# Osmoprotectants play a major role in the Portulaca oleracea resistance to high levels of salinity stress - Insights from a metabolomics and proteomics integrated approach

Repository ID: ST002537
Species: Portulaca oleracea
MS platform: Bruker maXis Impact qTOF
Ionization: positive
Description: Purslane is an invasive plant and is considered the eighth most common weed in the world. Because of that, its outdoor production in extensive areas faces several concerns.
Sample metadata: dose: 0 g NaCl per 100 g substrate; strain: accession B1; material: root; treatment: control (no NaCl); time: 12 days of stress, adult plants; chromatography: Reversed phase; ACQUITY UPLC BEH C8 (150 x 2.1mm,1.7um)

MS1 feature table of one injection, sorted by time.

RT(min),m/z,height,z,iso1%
1.64,956.6,1.2e3,-,-
1.65,474.4,1.3e3,-,-
1.65,722.5,1.1e3,-,-
1.65,925.7,9.4e2,-,-
1.65,663.5,8.7e2,-,-
1.65,363.3,8.2e2,-,-
1.66,301.1,2.0e3,-,-
1.66,984.7,9.0e2,-,-
1.67,408.3,2.1e3,1,35
1.67,424.3,1.9e3,1,42
1.67,430.9,8.7e2,-,-
1.68,323.1,2.5e3,1,27
1.68,955.6,1.8e3,-,-
1.68,436.3,1.0e3,-,-
1.68,371.3,2.6e3,-,-
1.68,350.9,8.2e2,-,-
1.70,307.2,2.2e3,-,-
1.70,739.5,9.4e2,-,-
1.71,327.2,2.0e3,-,-
1.71,321.2,1.7e3,-,-
1.72,295.3,1.7e3,-,-
1.72,736.5,1.0e3,-,-
1.73,424.4,9.4e2,-,-
1.73,306.1,1.1e3,-,-
1.73,509.8,9.2e2,-,-
1.74,307.2,2.2e3,-,-
1.74,471.8,1.0e3,-,-
1.74,331.9,9.6e2,-,-
1.75,327.2,1.7e3,-,-
1.76,1223.0,9.7e2,-,-
1.76,489.8,8.4e2,-,-
1.77,334.3,1.3e3,-,-
1.77,362.9,1.3e3,-,-
1.78,780.6,9.0e2,-,-
1.78,550.6,9.0e2,-,-
1.78,440.9,8.4e2,-,-
1.78,455.3,8.4e2,-,-
1.79,295.3,1.1e3,-,-
1.79,339.3,1.0e3,-,-
1.79,868.1,9.5e2,-,-
